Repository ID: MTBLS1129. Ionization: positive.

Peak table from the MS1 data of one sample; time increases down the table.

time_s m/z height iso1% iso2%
239 783.572 2.8e3 - -
239 788.613 2.8e3 - -
240 786.598 8.0e3 - -
240 257.979 4.5e3 - -
240 274.965 2.4e3 - -
241 542.139 2.5e3 - -
241 318.878 1.1e4 - -
241 188.918 9.7e3 - -
241 231.907 8.4e3 - -
241 273.953 6.2e3 - -
241 282.903 4.3e3 - -
241 683.179 3.5e3 - -
241 241.976 3.0e3 - -
241 744.553 2.3e3 - -
242 560.151 5.0e3 - -
242 559.750 3.8e3 - -
242 560.947 3.8e3 - -
242 695.426 3.6e3 - -
242 550.942 2.9e3 - -
242 169.976 2.4e3 - -
242 568.756 7.1e3 - -
242 704.946 3.1e3 - -
242 570.151 2.3e3 - -
242 568.551 5.6e3 - -
242 567.770 5.2e3 - -
242 568.952 4.9e3 - -
242 567.964 4.8e3 - -
242 569.745 4.5e3 - -
242 706.175 3.0e3 92 -
242 934.246 2.3e3 - -
243 577.563 8.6e3 - -
243 577.358 7.6e3 - -
243 576.570 6.6e3 - -
243 577.761 6.3e3 - -
243 576.768 6.0e3 - -
243 716.204 5.4e3 - -
243 717.700 4.5e3 - -
243 717.186 4.0e3 - -
243 578.753 3.9e3 - -
243 715.948 3.9e3 - -
243 603.534 2.7e3 - -
243 260.925 2.6e3 - -
243 585.371 8.8e3 - -
243 578.548 6.0e3 - -
243 585.170 5.9e3 - -
243 717.437 5.1e3 - -
243 587.155 4.8e3 - -
243 578.354 3.9e3 - -
243 586.766 3.8e3 - -
243 963.593 3.3e3 - -
243 414.336 3.3e3 - -
243 729.686 3.1e3 - -
243 581.967 2.9e3 - -
243 963.933 2.7e3 - -
243 964.913 2.3e3 102 -
243 586.363 1.0e4 - -
243 586.569 9.9e3 - -
243 587.357 6.8e3 - -
243 585.575 6.5e3 - -
243 728.445 6.0e3 40 -
243 587.560 4.4e3 - -
243 726.957 4.4e3 103 -
243 728.195 4.0e3 110 -
243 585.772 3.0e3 - -
243 587.761 2.6e3 - -
243 595.169 1.4e4 - -
243 594.179 9.9e3 - -
243 594.970 8.7e3 - -
243 595.370 8.7e3 - -
243 594.378 8.6e3 - -
243 596.366 7.6e3 - -
243 739.455 6.6e3 - -
243 593.978 6.4e3 - -
243 738.216 6.0e3 52 -
243 978.271 4.7e3 - -
243 595.567 4.7e3 - -
243 737.965 4.6e3 111 -
243 739.200 4.3e3 110 -
243 740.692 4.0e3 - -
243 590.774 3.4e3 - -
243 591.760 2.9e3 - -
243 597.145 2.7e3 - -
243 980.254 2.4e3 - -
244 603.185 1.2e4 - -
244 596.160 7.0e3 - -
244 605.167 6.3e3 - -
244 603.384 5.6e3 - -
244 748.973 4.4e3 141 -
244 978.604 3.4e3 - -
244 229.142 2.9e3 - -
244 255.942 1.4e4 - -
244 602.981 1.3e4 - -
244 604.176 1.2e4 - -
244 603.776 1.0e4 - -
244 749.224 7.7e3 - -
244 760.232 7.2e3 59 -
244 602.782 6.8e3 - -
244 604.377 5.4e3 - -
244 992.947 5.2e3 - -
244 749.716 4.0e3 - -
244 993.279 3.6e3 - -
244 750.961 3.4e3 - -
244 788.612 3.3e3 - -
244 513.820 2.5e3 - -
244 994.266 2.5e3 129 -
244 611.787 1.4e4 - -
244 611.989 1.3e4 - -
244 613.772 1.3e4 - -
244 612.577 1.2e4 - -
244 621.380 9.9e3 - -
244 611.586 8.8e3 - -
244 613.975 8.6e3 - -
244 761.468 8.4e3 46 -
244 613.570 8.2e3 - -
244 761.211 6.2e3 90 -
244 613.176 6.2e3 59 -
244 612.187 6.2e3 - -
244 609.370 3.7e3 - -
244 514.649 3.0e3 - -
244 513.493 2.2e3 - -
245 620.796 1.3e4 - -
245 620.396 9.9e3 - -
245 621.984 8.6e3 - -
245 772.472 7.9e3 50 -
245 771.230 7.7e3 49 -
245 622.378 7.5e3 - -
245 770.986 6.1e3 118 -
245 520.989 4.9e3 - -
245 522.646 4.5e3 - -
245 520.825 3.8e3 136 -
245 518.154 3.8e3 - -
245 521.984 3.7e3 - -
245 104.008 3.7e3 - -
245 554.243 3.5e3 - -
245 462.265 3.5e3 - -
245 623.359 3.2e3 - -
245 627.543 2.3e3 - -
245 631.382 1.1e4 - -
245 630.794 9.3e3 - -
245 622.777 9.1e3 - -
245 529.158 7.5e3 - -
245 529.326 5.7e3 - -
245 626.982 4.4e3 - -
245 612.385 2.9e3 - -
245 635.367 2.9e3 - -
245 634.366 2.3e3 - -
245 629.600 1.3e4 - -
245 638.998 1.3e4 - -
245 629.197 1.1e4 - -
245 631.582 9.1e3 - -
245 631.185 8.9e3 - -
245 783.479 8.8e3 - -
245 782.242 8.7e3 58 -
245 629.802 7.5e3 - -
245 528.329 7.3e3 56 -
245 781.990 6.1e3 123 -
245 528.160 5.6e3 74 -
245 529.987 4.7e3 - -
245 525.493 4.6e3 - -
245 527.509 4.5e3 - -
245 530.151 4.0e3 - -
245 625.992 3.8e3 - -
245 525.324 3.7e3 93 -
245 632.164 3.3e3 - -
245 629.999 3.2e3 - -
245 630.988 3.1e3 - -
245 627.183 2.8e3 - -
246 255.945 1.3e4 - -
246 535.670 1.1e4 - -
246 638.004 1.0e4 - -
246 794.484 9.6e3 52 -
246 640.389 8.9e3 - -
246 536.497 8.9e3 - -
246 639.596 8.7e3 - -
246 793.500 8.5e3 - -
246 639.989 8.3e3 - -
246 638.604 7.4e3 - -
246 536.327 7.3e3 108 -
246 535.013 7.0e3 - -
246 534.843 6.3e3 - -
246 532.828 5.9e3 - -
246 793.743 5.2e3 117 -
246 532.996 4.6e3 - -
246 540.336 4.4e3 - -
246 795.721 4.3e3 - -
246 532.010 4.1e3 - -
246 640.971 3.3e3 - -
246 260.925 2.4e3 - -
246 533.821 2.4e3 - -
246 648.994 1.3e4 - -
246 646.808 1.1e4 - -
246 543.833 1.0e4 59 -
246 648.795 1.0e4 - -
246 542.838 9.9e3 115 -
246 648.399 9.7e3 - -
246 804.503 9.2e3 - -
246 805.492 9.0e3 - -
246 647.409 8.8e3 - -
246 542.181 8.4e3 61 -
246 544.659 7.2e3 - -
